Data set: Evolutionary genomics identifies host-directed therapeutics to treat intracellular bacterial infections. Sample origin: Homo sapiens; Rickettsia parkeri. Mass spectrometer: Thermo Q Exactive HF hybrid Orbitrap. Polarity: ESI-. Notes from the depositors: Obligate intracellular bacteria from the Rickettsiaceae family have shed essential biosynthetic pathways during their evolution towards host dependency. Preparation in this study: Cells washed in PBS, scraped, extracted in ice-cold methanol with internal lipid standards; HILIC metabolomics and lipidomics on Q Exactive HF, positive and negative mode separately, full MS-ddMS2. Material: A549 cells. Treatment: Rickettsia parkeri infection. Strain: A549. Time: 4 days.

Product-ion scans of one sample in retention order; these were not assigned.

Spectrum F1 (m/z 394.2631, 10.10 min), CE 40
59.013  354
61.987  1000
116.927  145
183.010  190
301.787  391
312.173  261
348.720  164

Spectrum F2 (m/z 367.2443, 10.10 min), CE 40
61.987  320
110.968  258
118.015  231
301.769  538
301.810  1000

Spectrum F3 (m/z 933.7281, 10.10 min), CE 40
230.177  238
301.779  286
301.813  242
402.329  219
639.510  277
741.606  1000
873.696  346

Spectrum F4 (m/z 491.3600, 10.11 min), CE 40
213.336  555
284.845  598
301.788  1000

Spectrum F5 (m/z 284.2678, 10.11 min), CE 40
61.987  65
171.195  43
220.899  40
284.267  1000

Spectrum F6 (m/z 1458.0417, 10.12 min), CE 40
114.953  48
152.995  430
281.249  921
282.253  59
283.265  409
301.804  172
366.339  46
417.241  113
699.500  265
701.509  227
1023.783  68
1215.328  52
1458.039  1000

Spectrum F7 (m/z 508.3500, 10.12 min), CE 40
54.176  269
59.013  629
60.149  269
61.987  1000
301.806  703

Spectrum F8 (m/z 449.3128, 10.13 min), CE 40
57.591  186
94.849  194
301.792  1000
328.066  187
367.946  188

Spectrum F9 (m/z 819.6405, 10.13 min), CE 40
59.013  314
104.028  96
143.101  90
301.784  181
609.524  105
627.522  1000
759.614  377

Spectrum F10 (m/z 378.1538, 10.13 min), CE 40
61.987  1000
126.078  142
183.852  158
220.148  197
221.155  372
236.106  326
242.946  153
250.891  143
293.178  218
301.795  213
315.239  190
378.156  476

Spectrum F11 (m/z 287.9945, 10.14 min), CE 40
57.068  46
59.013  1000
61.987  55
70.007  42
116.929  51
227.972  73

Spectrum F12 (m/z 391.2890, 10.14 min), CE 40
59.013  1000

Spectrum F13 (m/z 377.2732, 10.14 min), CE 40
50.338  446
55.419  419
62.946  439
72.732  569
100.405  519
100.856  420
103.328  498
106.401  508
113.584  450
116.314  400
232.620  508
301.789  1000

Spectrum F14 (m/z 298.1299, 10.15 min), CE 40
60.974  482
61.987  112
166.032  142
183.011  95
184.015  118
184.043  1000

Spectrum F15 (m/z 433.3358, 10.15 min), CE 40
59.013  1000
100.111  107
209.015  110
301.806  204
319.226  103
352.368  107
354.209  97

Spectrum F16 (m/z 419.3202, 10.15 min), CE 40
59.013  1000
104.911  225
111.013  218
213.188  237
301.785  334
337.237  418

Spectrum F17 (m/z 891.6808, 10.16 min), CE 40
79.065  248
301.793  462
389.073  257
699.561  1000
741.607  644
831.664  418

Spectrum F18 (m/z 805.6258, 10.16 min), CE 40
66.968  270
78.070  272
93.112  299
137.974  278
188.831  290
231.829  282
301.791  354
335.256  265
418.981  288
627.521  1000
759.614  519
771.341  278

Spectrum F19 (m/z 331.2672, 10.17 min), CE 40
58.980  53
63.972  73
81.882  57
260.811  54
295.246  113
301.784  89
313.257  242
331.267  1000

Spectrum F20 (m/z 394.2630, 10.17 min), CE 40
59.012  429
61.987  1000
83.067  180
149.967  184
221.012  180
301.767  294
301.809  677
312.171  404

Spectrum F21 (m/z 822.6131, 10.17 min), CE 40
58.010  53
61.987  1000
121.885  51
185.072  50
301.799  283
315.178  54
337.867  55
475.483  58
513.184  59

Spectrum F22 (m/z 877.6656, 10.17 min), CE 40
88.062  651
151.095  667
192.944  668
344.866  628
444.544  611
461.920  674
468.205  608
517.424  650
699.555  1000
741.613  771
831.648  899

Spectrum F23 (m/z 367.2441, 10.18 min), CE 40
61.987  744
111.874  741
128.137  581
157.071  580
187.031  675
301.783  1000

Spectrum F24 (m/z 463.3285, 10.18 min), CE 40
59.013  1000
301.787  113
403.307  48

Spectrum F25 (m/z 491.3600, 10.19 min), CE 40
61.987  730
80.043  719
301.779  1000
450.221  790

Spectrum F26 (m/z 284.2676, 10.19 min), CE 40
61.987  50
65.808  42
79.982  36
284.268  1000

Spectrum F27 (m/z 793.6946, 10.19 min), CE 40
59.013  1000
91.925  96
173.964  104
273.822  106
301.776  380
301.819  162
598.790  123
599.694  111

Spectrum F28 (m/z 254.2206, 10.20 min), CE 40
54.622  70
55.636  62
66.727  71
74.612  65
89.013  70
122.954  77
158.513  72
245.611  76
252.405  60
254.220  1000

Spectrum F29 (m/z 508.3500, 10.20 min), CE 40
61.987  673
86.024  210
115.904  209
203.957  241
267.230  227
301.807  1000

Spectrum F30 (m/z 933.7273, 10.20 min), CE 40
142.844  161
196.967  156
431.678  166
741.610  1000
800.055  181
873.704  333

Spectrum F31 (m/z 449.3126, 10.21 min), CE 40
170.000  214
240.851  204
274.153  198
301.796  1000

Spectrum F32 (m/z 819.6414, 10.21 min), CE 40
59.012  230
86.027  122
185.885  95
301.769  116
301.803  333
627.522  1000
759.618  374
801.138  119

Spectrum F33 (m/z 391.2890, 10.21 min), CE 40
59.013  1000

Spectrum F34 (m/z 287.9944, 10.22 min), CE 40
52.404  48
54.132  49
59.013  1000
63.534  54
63.795  51
95.846  58
203.113  61
227.971  58

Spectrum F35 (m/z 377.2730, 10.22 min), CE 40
53.606  358
57.124  378
65.310  325
69.388  319
216.504  318
226.226  425
283.947  393
301.788  1000

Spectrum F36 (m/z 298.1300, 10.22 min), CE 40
60.974  345
166.032  151
183.010  72
184.043  1000
217.171  57

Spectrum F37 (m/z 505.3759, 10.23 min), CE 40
59.013  1000
445.352  81

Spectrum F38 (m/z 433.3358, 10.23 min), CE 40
59.012  1000
71.836  91
75.851  89
97.302  96
105.377  90
185.679  91
267.213  92
301.810  173

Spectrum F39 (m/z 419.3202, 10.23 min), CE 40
59.013  1000
71.476  300
107.453  332
301.785  327
337.242  295

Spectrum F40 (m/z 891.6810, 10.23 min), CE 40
62.983  339
65.077  307
197.118  330
301.799  542
414.969  333
596.500  388
611.791  345
699.562  1000
741.609  923
831.654  681
